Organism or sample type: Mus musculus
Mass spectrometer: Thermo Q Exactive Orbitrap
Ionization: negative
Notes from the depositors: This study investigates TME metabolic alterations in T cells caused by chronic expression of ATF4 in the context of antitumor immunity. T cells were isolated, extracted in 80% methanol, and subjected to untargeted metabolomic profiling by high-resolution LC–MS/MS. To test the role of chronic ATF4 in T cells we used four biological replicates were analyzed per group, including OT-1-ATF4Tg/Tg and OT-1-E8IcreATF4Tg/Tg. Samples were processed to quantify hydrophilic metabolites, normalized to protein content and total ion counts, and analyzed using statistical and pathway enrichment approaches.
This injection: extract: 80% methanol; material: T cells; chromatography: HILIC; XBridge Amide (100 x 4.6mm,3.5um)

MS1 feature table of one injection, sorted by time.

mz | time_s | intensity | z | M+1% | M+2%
526.9872 | 745 | 2.7e5 | - | - | -
727.5243 | 745 | 2.4e5 | 2 | 51 | -
130.0507 | 745 | 2.3e5 | - | - | -
850.5323 | 745 | 2.2e5 | - | - | -
305.5846 | 745 | 2.0e5 | - | - | -
709.9825 | 745 | 1.6e5 | - | - | -
493.9937 | 745 | 1.3e5 | - | - | -
832.9874 | 745 | 1.3e5 | - | - | -
672.9724 | 745 | 1.3e5 | - | - | -
223.0377 | 745 | 1.2e5 | - | - | -
879.5531 | 745 | 1.1e5 | 2 | 169 | -
96.7584 | 745 | 1.0e5 | - | - | -
140.9877 | 745 | 9.5e4 | - | - | -
88.5633 | 745 | 4.9e4 | - | - | -
604.0149 | 747 | 4.5e5 | - | - | -
533.9914 | 747 | 3.5e5 | 2 | 38 | -
537.0158 | 747 | 2.8e5 | - | - | -
862.0103 | 747 | 2.5e5 | - | - | -
686.5233 | 747 | 2.5e5 | 2 | 54 | -
70.3401 | 747 | 2.2e5 | - | - | -
715.5444 | 747 | 2.1e5 | - | - | -
608.9909 | 747 | 2.0e5 | - | - | -
209.9997 | 747 | 1.9e5 | - | - | -
809.5286 | 747 | 1.8e5 | - | - | -
690.9976 | 747 | 1.7e5 | - | - | -
797.5483 | 747 | 1.7e5 | - | - | -
739.5041 | 747 | 1.6e5 | - | - | -
780.5087 | 747 | 1.5e5 | - | - | -
446.9821 | 747 | 1.3e5 | - | - | -
668.9788 | 747 | 1.2e5 | - | - | -
674.5424 | 747 | 1.2e5 | - | - | -
70.3390 | 747 | 1.1e5 | - | - | -
528.9847 | 747 | 1.0e5 | - | - | -
817.0139 | 747 | 8.4e4 | - | - | -
614.9882 | 747 | 8.0e4 | - | - | -
206.0047 | 747 | 6.1e4 | - | - | -
809.0267 | 748 | 3.9e5 | - | - | -
455.0137 | 748 | 3.8e5 | - | - | -
223.0345 | 748 | 2.2e5 | - | - | -
575.4963 | 748 | 2.2e5 | - | - | -
563.0144 | 748 | 1.9e5 | - | - | -
750.9863 | 748 | 1.6e5 | - | - | -
604.5168 | 748 | 1.3e5 | - | - | -
778.9972 | 748 | 1.2e5 | - | - | -
256.2362 | 748 | 9.3e4 | - | - | -
891.0315 | 748 | 9.3e4 | - | - | -
89.0473 | 748 | 6.7e4 | - | - | -
61.3393 | 748 | 5.3e4 | - | - | -
417.0369 | 750 | 4.6e5 | - | - | -
850.0308 | 750 | 4.3e5 | - | - | -
838.0497 | 750 | 4.0e5 | 2 | 53 | -
756.0454 | 750 | 3.9e5 | - | - | -
61.2273 | 750 | 2.2e5 | - | - | -
280.0777 | 750 | 1.8e5 | - | - | -
76.2576 | 750 | 1.6e5 | - | - | -
305.1674 | 750 | 1.2e5 | - | - | -
79.4520 | 750 | 1.2e5 | - | - | -
223.0564 | 750 | 9.2e4 | - | - | -
762.9663 | 750 | 7.4e4 | - | - | -
198.0380 | 750 | 6.8e4 | - | - | -
305.0805 | 750 | 6.5e4 | - | - | -
125.0053 | 750 | 5.7e4 | - | - | -
223.0108 | 751 | 4.1e5 | - | - | -
591.0252 | 751 | 3.3e5 | - | - | -
780.0062 | 751 | 2.8e5 | - | - | -
294.0938 | 751 | 2.6e5 | - | - | -
645.5203 | 751 | 2.5e5 | - | - | -
674.0407 | 751 | 2.2e5 | - | - | -
619.0224 | 751 | 1.7e5 | - | - | -
581.0440 | 751 | 1.6e5 | - | - | -
292.0024 | 751 | 1.0e5 | - | - | -
184.0227 | 751 | 9.8e4 | - | - | -
174.0374 | 751 | 8.6e4 | - | - | -
897.5040 | 751 | 7.4e4 | - | - | -
554.0162 | 751 | 6.6e4 | - | - | -
128.0048 | 753 | 1.8e5 | - | - | -
222.9320 | 753 | 1.8e5 | - | - | -
776.0122 | 753 | 1.4e5 | - | - | -
204.0275 | 753 | 7.0e4 | - | - | -
305.0376 | 755 | 3.9e5 | - | - | -
82.0033 | 755 | 2.6e5 | - | - | -
768.5277 | 755 | 2.4e5 | 2 | 46 | -
657.5004 | 755 | 1.8e5 | - | - | -
112.9993 | 756 | 5.9e4 | - | - | -
680.9615 | 758 | 6.4e4 | - | - | -
508.9642 | 760 | 8.6e4 | - | - | -
532.9821 | 760 | 7.0e4 | - | - | -
322.9953 | 760 | 6.0e4 | - | - | -
328.9844 | 761 | 4.2e5 | - | - | -
426.9618 | 761 | 7.1e4 | - | - | -
182.0129 | 761 | 6.7e4 | - | - | -
479.4799 | 761 | 5.5e4 | - | - | -
115.0594 | 761 | 4.8e4 | - | - | -
265.0745 | 761 | 4.7e4 | - | - | -
190.0721 | 761 | 4.7e4 | - | - | -
185.0931 | 761 | 4.0e4 | - | - | -
282.9575 | 761 | 3.6e4 | - | - | -
240.9922 | 761 | 3.2e4 | - | - | -
246.9810 | 763 | 3.5e5 | - | - | -
122.0224 | 763 | 3.3e5 | - | - | -
631.9578 | 763 | 2.0e5 | - | - | -
713.9620 | 763 | 8.1e4 | - | - | -
368.9773 | 763 | 8.0e4 | - | - | -
283.0287 | 763 | 6.8e4 | - | - | -
238.9679 | 763 | 5.4e4 | - | - | -
141.0661 | 763 | 4.1e4 | - | - | -
125.0243 | 763 | 2.3e4 | - | - | -
549.9516 | 765 | 3.6e5 | 1 | 14 | -
89.1126 | 765 | 1.6e5 | - | - | -
89.0283 | 765 | 1.6e5 | - | - | -
130.2428 | 765 | 1.2e5 | - | - | -
130.1269 | 765 | 6.4e4 | - | - | -
99.0199 | 765 | 5.1e4 | - | - | -
143.0542 | 765 | 4.8e4 | - | - | -
116.2027 | 765 | 4.5e4 | - | - | -
184.0227 | 765 | 3.2e4 | - | - | -
119.0699 | 765 | 1.8e4 | - | - | -
172.9578 | 766 | 1.8e5 | - | - | -
208.9345 | 766 | 1.3e5 | - | - | -
154.0619 | 766 | 1.0e5 | - | - | -
196.9944 | 766 | 7.9e4 | - | - | -
130.9572 | 766 | 6.6e4 | - | - | -
232.9787 | 766 | 6.1e4 | - | - | -
116.0673 | 766 | 5.1e4 | - | - | -
156.9652 | 766 | 4.6e4 | - | - | -
299.0060 | 766 | 4.6e4 | - | - | -
289.0329 | 766 | 3.5e4 | - | - | -
124.0511 | 766 | 2.2e4 | - | - | -
609.9617 | 768 | 8.7e4 | - | - | -
286.9736 | 768 | 5.6e4 | - | - | -
173.0043 | 768 | 5.3e4 | - | - | -
89.0339 | 768 | 5.0e4 | - | - | -
269.2119 | 768 | 4.9e4 | - | - | -
100.9855 | 768 | 3.8e4 | - | - | -
222.9369 | 768 | 3.7e4 | - | - | -
115.9405 | 768 | 3.6e4 | - | - | -
117.0688 | 768 | 3.4e4 | - | - | -
243.0620 | 768 | 3.4e4 | - | - | -
210.9316 | 768 | 3.3e4 | - | - | -
184.0379 | 768 | 3.3e4 | - | - | -
180.0665 | 768 | 2.8e4 | - | - | -
118.9997 | 768 | 2.0e4 | - | - | -
130.0824 | 770 | 1.9e5 | - | - | -
78.9592 | 770 | 1.8e5 | - | - | -
157.9942 | 770 | 1.3e5 | - | - | -
89.1135 | 770 | 6.9e4 | - | - | -
204.9705 | 770 | 6.6e4 | - | - | -
262.9550 | 770 | 6.4e4 | - | - | -
89.0150 | 770 | 5.0e4 | - | - | -
130.2442 | 770 | 5.0e4 | - | - | -
116.9286 | 770 | 4.8e4 | - | - | -
131.0463 | 770 | 3.3e4 | - | - | -
112.0233 | 770 | 3.1e4 | - | - | -
213.0016 | 770 | 2.9e4 | - | - | -
171.1391 | 770 | 2.7e4 | - | - | -
158.9118 | 770 | 2.5e4 | - | - | -
289.1151 | 771 | 1.4e5 | - | - | -
149.0649 | 771 | 5.7e4 | - | - | -
311.0973 | 771 | 3.5e4 | - | - | -
306.0765 | 771 | 2.7e4 | - | - | -
384.9510 | 771 | 2.3e4 | - | - | -
130.0510 | 773 | 2.7e5 | - | - | -
112.0517 | 773 | 3.0e4 | - | - | -
220.9444 | 773 | 2.1e4 | - | - | -
65.0144 | 775 | 3.1e5 | - | - | -
184.9856 | 775 | 4.8e4 | - | - | -
344.9586 | 775 | 4.3e4 | - | - | -
89.0437 | 775 | 3.3e4 | - | - | -
647.9316 | 775 | 3.2e4 | - | - | -
112.0040 | 775 | 2.6e4 | - | - | -
115.0765 | 775 | 2.2e4 | - | - | -
253.4929 | 775 | 2.2e4 | - | - | -
181.0912 | 775 | 1.7e4 | - | - | -
88.0123 | 777 | 2.5e4 | - | - | -
625.9391 | 777 | 2.0e4 | - | - | -
463.9989 | 777 | 1.8e4 | - | - | -
130.0825 | 778 | 1.7e5 | - | - | -
538.9592 | 778 | 3.4e4 | - | - | -
152.0646 | 778 | 2.1e4 | - | - | -
89.1125 | 780 | 1.8e5 | - | - | -
565.9276 | 780 | 5.7e4 | - | - | -
118.8984 | 780 | 2.6e4 | - | - | -
528.4705 | 780 | 2.4e4 | - | - | -
319.0437 | 780 | 2.3e4 | - | - | -
263.4750 | 782 | 4.5e5 | 2 | 22 | -
141.0124 | 782 | 2.8e5 | - | - | -
120.0383 | 782 | 2.1e5 | - | - | -
587.9799 | 782 | 2.0e5 | 1 | 35 | 18
543.9437 | 782 | 1.0e5 | - | - | -
115.0512 | 782 | 6.1e4 | - | - | -
123.0280 | 782 | 5.9e4 | - | - | -
116.0683 | 782 | 5.6e4 | - | - | -
259.0221 | 782 | 5.5e4 | - | - | -
301.4745 | 782 | 4.4e4 | - | - | -
516.9730 | 782 | 4.0e4 | 2 | 55 | -
174.9924 | 782 | 4.0e4 | - | - | -
311.4693 | 782 | 3.0e4 | - | - | -
181.0619 | 782 | 3.0e4 | - | - | -
96.9874 | 782 | 2.1e4 | - | - | -
546.9459 | 782 | 1.9e4 | - | - | -
252.4904 | 783 | 3.8e5 | - | - | -
127.0013 | 783 | 3.2e5 | - | - | -
129.0192 | 783 | 8.4e4 | - | - | -
140.9706 | 783 | 8.3e4 | - | - | -
402.0111 | 783 | 7.4e4 | - | - | -
294.4845 | 783 | 6.7e4 | - | - | -
241.2171 | 783 | 6.5e4 | - | - | -
252.9922 | 783 | 5.7e4 | - | - | -
264.4737 | 783 | 5.6e4 | - | - | -
228.1242 | 783 | 3.2e4 | - | - | -
116.1052 | 783 | 2.6e4 | - | - | -
318.5116 | 785 | 5.3e4 | - | - | -
151.0511 | 785 | 4.6e4 | - | - | -
130.0974 | 785 | 3.7e4 | - | - | -
228.0643 | 785 | 2.0e4 | - | - | -
179.0826 | 785 | 2.0e4 | - | - | -
152.0467 | 785 | 1.9e4 | - | - | -
89.0341 | 787 | 5.5e4 | - | - | -
130.0779 | 787 | 3.7e4 | - | - | -
180.0777 | 787 | 1.8e4 | - | - | -
178.9727 | 789 | 1.6e5 | - | - | -
88.9371 | 789 | 1.2e5 | - | - | -
129.9326 | 789 | 8.3e4 | - | - | -
130.2441 | 789 | 6.9e4 | - | - | -
184.0016 | 789 | 2.4e4 | - | - | -
130.0511 | 790 | 2.7e5 | - | - | -
198.0883 | 790 | 4.2e4 | - | - | -
465.9820 | 790 | 2.4e4 | - | - | -
91.0314 | 790 | 2.1e4 | - | - | -
147.0200 | 790 | 1.8e4 | - | - | -
89.0220 | 792 | 2.0e5 | - | - | -
89.0149 | 792 | 5.1e4 | - | - | -
742.0713 | 792 | 4.6e4 | - | - | -
202.0262 | 792 | 4.3e4 | - | - | -
130.0716 | 792 | 3.2e4 | - | - | -
141.0375 | 792 | 2.8e4 | - | - | -
504.9429 | 794 | 4.0e5 | - | - | -
240.9769 | 794 | 3.6e5 | - | - | -
78.9593 | 794 | 3.5e5 | - | - | -
217.0029 | 794 | 2.3e5 | - | - | -
526.9247 | 794 | 9.6e4 | - | - | -
403.9986 | 794 | 6.5e4 | 1 | 27 | -
130.1284 | 794 | 5.4e4 | - | - | -
241.4786 | 794 | 3.0e4 | - | - | -
252.9604 | 794 | 3.0e4 | - | - | -
156.0298 | 794 | 1.8e4 | - | - | -
89.0028 | 795 | 8.7e4 | - | - | -
157.0618 | 795 | 5.1e4 | - | - | -
542.8981 | 795 | 4.4e4 | - | - | -
195.1138 | 795 | 2.3e4 | - | - | -
170.0822 | 795 | 2.0e4 | - | - | -
608.9279 | 795 | 1.8e4 | - | - | -
152.0466 | 797 | 2.6e4 | - | - | -
505.4592 | 797 | 2.5e4 | - | - | -
535.0838 | 799 | 8.9e4 | 1 | 16 | -
89.0339 | 799 | 6.1e4 | - | - | -
218.0062 | 799 | 2.2e4 | - | - | -
260.1613 | 799 | 2.0e4 | - | - | -
158.9889 | 801 | 2.2e5 | - | - | -
442.0172 | 801 | 1.3e5 | - | - | -
226.0294 | 801 | 9.1e4 | - | - | -
453.0666 | 801 | 4.4e4 | - | - | -
184.0727 | 801 | 2.8e4 | - | - | -
124.0486 | 801 | 2.4e4 | - | - | -
116.1053 | 801 | 2.3e4 | - | - | -
119.0309 | 802 | 4.2e4 | - | - | -
128.0304 | 802 | 2.8e4 | - | - | -
207.0509 | 802 | 1.8e4 | - | - | -
212.1040 | 804 | 2.6e4 | - | - | -
130.1266 | 806 | 7.1e4 | - | - | -
535.5848 | 806 | 3.6e4 | - | - | -
443.0203 | 806 | 1.7e4 | - | - | -
742.0714 | 808 | 3.6e4 | - | - | -
130.0511 | 809 | 2.8e5 | - | - | -
251.9615 | 809 | 2.4e5 | 2 | 19 | -
305.5702 | 809 | 1.7e5 | - | - | -
633.1292 | 809 | 1.4e5 | 1 | 22 | -
655.1104 | 809 | 3.7e4 | - | - | -
155.0826 | 809 | 3.4e4 | - | - | -
649.1026 | 809 | 3.4e4 | - | - | -
425.0809 | 809 | 3.4e4 | - | - | -
178.0509 | 809 | 2.2e4 | - | - | -
195.0774 | 809 | 2.1e4 | - | - | -
404.9996 | 809 | 2.1e4 | - | - | -
569.0346 | 809 | 2.0e4 | - | - | -
168.0665 | 809 | 1.8e4 | - | - | -
281.9720 | 811 | 3.6e5 | 2 | 26 | -
564.9529 | 811 | 1.5e5 | 1 | 26 | 14
520.9169 | 811 | 1.0e5 | - | - | -
89.0019 | 811 | 9.6e4 | - | - | -
306.0664 | 811 | 5.8e4 | - | - | -
89.0342 | 811 | 4.8e4 | - | - | -
505.9472 | 811 | 4.5e4 | - | - | -
282.9711 | 811 | 4.2e4 | - | - | -
586.9344 | 811 | 3.4e4 | - | - | -
159.0298 | 811 | 2.7e4 | - | - | -
614.1486 | 811 | 2.2e4 | - | - | -
205.0725 | 811 | 2.1e4 | - | - | -
129.0193 | 813 | 1.8e5 | 1 | 8 | -
89.0148 | 813 | 6.5e4 | - | - | -
130.0700 | 813 | 4.0e4 | - | - | -
184.0615 | 813 | 2.0e4 | - | - | -
465.9823 | 813 | 2.0e4 | - | - | -
138.0305 | 813 | 1.7e4 | - | - | -
89.0219 | 815 | 2.0e5 | - | - | -
127.0013 | 815 | 1.1e5 | - | - | -
147.0299 | 815 | 1.1e5 | - | - | -
115.0036 | 815 | 5.6e4 | - | - | -
119.0306 | 815 | 3.6e4 | - | - | -
297.2435 | 815 | 2.3e4 | - | - | -
296.9772 | 815 | 1.8e4 | - | - | -
151.0234 | 815 | 1.7e4 | - | - | -
613.1442 | 816 | 7.5e4 | - | - | -
191.0561 | 816 | 6.9e4 | - | - | -
295.1398 | 816 | 1.8e4 | - | - | -
306.5679 | 816 | 1.7e4 | - | - | -
89.0475 | 818 | 1.0e5 | - | - | -
126.0561 | 818 | 4.5e4 | - | - | -
141.0623 | 818 | 3.6e4 | - | - | -
129.0193 | 820 | 1.6e5 | - | - | -
237.0613 | 820 | 2.8e4 | - | - | -
624.9043 | 820 | 1.9e4 | - | - | -
140.9720 | 822 | 3.5e4 | - | - | -
89.0024 | 823 | 9.9e4 | - | - | -
199.0724 | 823 | 3.4e4 | - | - | -
154.9283 | 823 | 2.9e4 | - | - | -
211.0724 | 823 | 2.0e4 | - | - | -
252.9783 | 823 | 1.8e4 | - | - | -
116.0682 | 825 | 5.8e4 | - | - | -
117.0387 | 825 | 3.4e4 | - | - | -
128.0315 | 825 | 3.0e4 | - | - | -
94.9251 | 825 | 1.8e4 | - | - | -
254.9675 | 825 | 1.7e4 | - | - | -
402.0112 | 827 | 2.3e5 | - | - | -
130.0832 | 827 | 1.8e5 | - | - | -
503.9587 | 827 | 9.9e4 | - | - | -
281.9811 | 827 | 6.7e4 | - | - | -
136.8916 | 827 | 3.6e4 | - | - | -
282.4793 | 827 | 3.4e4 | - | - | -
132.0301 | 827 | 2.1e4 | - | - | -
189.0670 | 827 | 2.0e4 | - | - | -
320.9969 | 827 | 1.7e4 | - | - | -
89.1137 | 829 | 4.3e4 | - | - | -
130.1038 | 829 | 3.5e4 | - | - | -
85.0298 | 829 | 3.2e4 | - | - | -
158.9950 | 829 | 3.0e4 | - | - | -
130.2446 | 829 | 2.7e4 | - | - | -
228.0643 | 829 | 2.0e4 | - | - | -
156.9977 | 830 | 4.3e4 | - | - | -
130.1282 | 832 | 5.1e4 | - | - | -
257.1141 | 832 | 2.9e4 | - | - | -
161.0357 | 832 | 1.7e4 | - | - | -
134.0539 | 832 | 1.7e4 | - | - | -
127.0013 | 834 | 1.0e5 | - | - | -
89.0149 | 834 | 6.1e4 | - | - | -
60.0198 | 834 | 2.5e4 | - | - | -
143.0826 | 834 | 2.2e4 | - | - | -
141.0259 | 834 | 2.1e4 | - | - | -
241.1808 | 834 | 1.9e4 | - | - | -
152.0353 | 834 | 1.8e4 | - | - | -
163.0149 | 834 | 1.8e4 | - | - | -
171.0663 | 836 | 5.5e4 | - | - | -
131.0929 | 836 | 4.2e4 | - | - | -
130.0978 | 836 | 3.3e4 | - | - | -
181.0912 | 836 | 2.1e4 | - | - | -
208.0727 | 836 | 1.8e4 | - | - | -
130.0511 | 837 | 3.2e5 | - | - | -
168.0666 | 837 | 1.8e4 | - | - | -
160.0615 | 839 | 5.4e4 | - | - | -
269.2484 | 839 | 4.8e4 | - | - | -
141.0304 | 839 | 3.1e4 | - | - | -
135.0663 | 839 | 2.6e4 | - | - | -
82.0300 | 839 | 1.7e4 | - | - | -
92.0346 | 841 | 4.3e5 | - | - | -
130.0924 | 841 | 1.8e5 | - | - | -
116.0759 | 841 | 6.7e4 | - | - | -
128.0403 | 841 | 2.8e4 | - | - | -
295.1398 | 841 | 1.9e4 | - | - | -
281.4801 | 843 | 2.6e5 | - | - | -
89.0470 | 843 | 1.2e5 | - | - | -
130.1268 | 843 | 7.4e4 | - | - | -
116.1052 | 843 | 2.8e4 | - | - | -
403.0144 | 843 | 2.4e4 | - | - | -
338.9893 | 843 | 1.7e4 | - | - | -
240.4849 | 844 | 1.2e5 | - | - | -
127.0013 | 844 | 9.1e4 | - | - | -
71.0139 | 844 | 7.0e4 | - | - | -
482.9804 | 844 | 6.9e4 | 1 | 38 | -
519.9325 | 844 | 5.1e4 | - | - | -
563.9686 | 844 | 4.0e4 | - | - | -
251.4695 | 844 | 2.5e4 | - | - | -
78.9593 | 846 | 2.1e5 | - | - | -
129.0194 | 846 | 1.6e5 | - | - | -
165.0192 | 846 | 1.1e5 | - | - | -
89.0341 | 846 | 6.3e4 | - | - | -
146.0459 | 846 | 4.9e4 | - | - | -
174.0560 | 846 | 2.6e4 | - | - | -
200.1293 | 846 | 1.9e4 | - | - | -
133.0756 | 846 | 1.9e4 | - | - | -
213.0880 | 846 | 1.7e4 | - | - | -
